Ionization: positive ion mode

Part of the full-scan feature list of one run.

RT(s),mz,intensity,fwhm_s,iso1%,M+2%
800,546.392,2.3e1,4,-,-
801,417.245,3.6e1,7,-,-
801,774.506,3.3e1,11,-,-
802,545.386,5.9e1,10,46,-
802,775.519,1.7e1,9,-,-
802,140.956,1.6e1,6,-,-
803,145.961,1.9e1,13,-,-
803,113.018,3.1e1,25,-,-
804,223.993,2.9e1,6,-,-
804,243.893,2.1e1,4,-,-
805,839.512,3.4e1,27,-,-
805,182.970,2.9e1,5,-,-
806,115.967,2.8e1,12,-,-
806,165.991,1.8e1,6,-,-
807,565.221,2.5e1,4,-,-
808,492.286,5.7e1,8,-,-
808,338.281,3.5e1,8,-,-
808,484.276,2.2e1,3,-,-
808,992.564,2.6e1,8,-,-
809,300.984,3.3e1,3,-,-
809,917.521,2.1e1,5,-,-
809,158.970,1.9e1,5,-,-
810,524.242,2.5e1,7,37,-
810,1047.489,2.1e1,7,-,-
810,802.542,1.5e1,4,-,-
810,270.101,6.8e1,15,-,-
810,966.549,5.2e1,8,-,-
810,269.973,1.5e1,5,-,-
811,991.562,5.4e1,7,-,-
811,537.202,4.4e1,11,-,-
811,271.099,3.5e1,7,-,-
811,186.985,2.7e1,5,-,-
811,511.740,1.8e1,7,-,-
811,291.114,1.6e1,9,-,-
811,578.197,3.7e1,5,-,-
811,1021.475,3.7e1,8,-,-
811,531.274,3.2e1,10,-,-
811,1023.468,1.9e1,8,-,-
811,247.067,1.6e1,7,-,-
811,543.208,1.5e1,3,-,-
812,313.274,3.7e1,4,-,-
812,529.396,3.5e1,5,-,-
812,542.195,2.4e1,7,-,-
812,443.347,2.2e1,7,-,-
812,511.232,4.6e1,9,-,-
812,536.186,3.3e1,9,-,-
812,506.267,3.2e1,6,-,-
812,113.968,2.1e1,6,-,-
812,270.604,2.0e1,7,-,-
813,290.612,6.2e1,5,-,-
813,839.502,2.9e1,3,-,-
813,1019.469,1.7e1,5,-,-
813,713.216,1.6e1,4,-,-
813,484.279,3.5e1,4,-,-
813,338.281,2.7e1,4,-,-
813,894.490,2.0e1,7,-,-
814,541.195,6.8e1,12,-,-
814,141.965,2.5e1,3,-,-
814,512.237,1.8e1,9,-,-
814,438.402,1.6e1,3,-,-
814,101.076,1.5e1,9,-,-
815,113.019,2.7e1,10,-,-
815,142.994,1.5e1,8,-,-
815,313.267,3.4e1,3,-,-
815,639.125,1.5e1,5,53,-
816,578.193,3.0e1,5,-,-
816,840.510,2.0e1,5,55,-
816,482.399,1.8e1,3,-,-
816,1021.463,2.0e1,3,-,-
818,117.962,1.5e1,7,-,-
819,245.239,1.6e1,4,-,-
819,141.989,3.4e1,6,-,-
819,443.346,1.8e1,5,-,-
820,145.956,1.7e1,5,-,-
821,491.182,2.8e1,6,-,-
821,100.013,1.9e1,8,-,-
822,277.217,4.6e1,4,-,-
822,263.245,4.0e1,7,-,-
822,435.253,2.6e1,13,-,-
822,113.968,1.7e1,5,-,-
822,186.987,2.6e1,5,-,-
822,115.969,2.5e1,12,-,-
822,571.467,1.9e1,6,-,-
823,337.287,7.0e1,7,-,-
823,607.262,2.9e1,6,-,-
823,113.017,2.5e1,11,-,-
825,742.481,1.6e1,7,-,-
825,313.911,1.5e1,9,-,-
827,571.480,2.1e1,9,-,-
827,182.970,3.9e1,8,-,-
827,447.248,1.8e1,6,-,-
827,245.889,1.8e1,10,-,-
828,143.963,5.5e1,7,-,-
828,263.241,4.9e1,9,-,-
828,452.404,1.9e1,3,-,-
828,101.073,1.9e1,14,-,-
828,512.428,1.6e1,4,-,-
829,141.000,3.8e1,15,-,-
829,438.372,1.6e1,6,-,-
829,399.312,1.5e1,6,-,-
830,517.387,1.8e1,7,-,-
830,418.250,2.5e1,5,25,-
831,839.514,3.5e1,7,-,-
832,113.019,3.4e1,9,-,-
833,145.958,2.4e1,12,-,-
833,143.965,5.5e1,53,-,-
833,186.983,3.5e1,4,-,-
833,115.966,2.9e1,5,-,-
834,142.998,2.2e1,16,-,-
835,491.178,2.5e1,9,-,-
836,110.019,2.5e1,4,-,-
836,895.438,1.9e1,9,-,-
837,839.503,3.1e1,5,-,-
837,141.988,3.7e1,6,-,-
837,165.993,2.4e1,7,-,-
838,186.986,3.4e1,7,-,-
838,633.417,2.3e1,4,-,-
838,284.918,2.0e1,6,-,-
839,184.989,5.9e1,13,-,-
839,617.428,2.8e1,2,-,-
839,599.423,2.7e1,6,-,-
839,184.991,6.5e1,31,-,-
839,115.968,3.2e1,30,-,-
839,571.462,2.3e1,4,-,-
839,245.885,1.8e1,4,-,-
839,616.415,1.5e1,5,-,-
840,243.891,3.7e1,3,-,-
841,113.017,3.3e1,14,-,-
841,117.961,1.5e1,6,-,-
842,100.510,6.4e1,112,-,-
842,223.995,2.9e1,4,-,-
842,100.013,2.1e1,13,-,-
842,140.996,3.4e1,4,-,-
842,245.890,1.9e1,6,-,-
843,355.285,2.1e1,8,-,-
843,182.970,3.4e1,23,-,-
843,839.530,3.1e1,5,-,-
844,145.962,2.3e1,7,-,-
844,263.241,4.8e1,8,-,-
844,101.510,1.6e1,8,-,-
844,245.236,1.5e1,5,-,-
845,143.967,5.4e1,4,-,-
845,117.965,1.5e1,9,-,-
845,141.001,4.1e1,5,-,-
845,186.981,3.8e1,4,-,-
846,839.509,4.2e1,18,-,-
846,746.565,2.2e1,5,-,-
847,112.518,2.2e1,6,-,-
847,614.506,1.7e1,5,-,-
847,113.967,1.5e1,4,-,-
847,453.399,1.5e1,4,-,-
847,443.343,1.5e1,7,-,-
847,333.157,6.4e1,4,-,-
847,141.984,4.1e1,7,-,-
847,610.379,3.4e1,4,-,-
848,333.161,6.0e1,7,-,-
848,261.228,4.8e1,7,28,-
848,374.307,2.1e1,3,-,-
848,332.159,3.0e1,6,-,-
848,110.022,2.4e1,3,-,-
848,571.488,2.1e1,6,-,-
849,332.152,3.1e1,7,-,-
849,417.249,4.6e1,7,-,-
849,223.991,2.3e1,6,-,-
850,243.892,3.6e1,7,-,-
850,101.072,2.2e1,7,-,-
851,385.694,3.1e1,7,-,-
851,158.976,1.8e1,7,-,-
852,385.198,6.1e1,8,-,-
852,384.700,5.1e1,7,-,-
852,1045.629,2.1e1,4,-,-
852,273.086,1.9e1,4,-,-
852,790.593,1.5e1,4,-,-
853,840.517,2.2e1,11,-,-
853,814.409,2.0e1,5,-,-
853,526.448,1.6e1,6,-,-
854,141.988,3.1e1,9,-,-
854,302.985,2.0e1,4,-,-
854,383.202,1.7e1,5,-,-
854,269.098,2.9e1,5,-,-
854,658.526,2.0e1,9,-,-
855,811.548,4.2e1,8,-,-
855,739.441,3.5e1,5,109,-
855,1251.678,2.9e1,2,-,-
855,767.413,2.1e1,8,-,-
855,815.398,1.8e1,5,-,-
855,338.280,1.7e1,5,-,-
855,271.199,5.9e1,9,-,-
855,384.705,5.6e1,5,-,-
855,749.432,4.5e1,5,-,-
855,667.401,2.9e1,9,-,-
856,693.461,6.0e1,8,-,-
856,1193.753,5.7e1,8,-,-
856,713.489,4.9e1,3,-,-
856,1194.742,4.3e1,6,-,-
856,649.412,2.6e1,9,-,-
856,707.406,2.4e1,6,-,-
856,1249.660,4.1e1,7,-,-
856,573.400,4.0e1,4,-,-
856,639.134,2.8e1,7,-,-
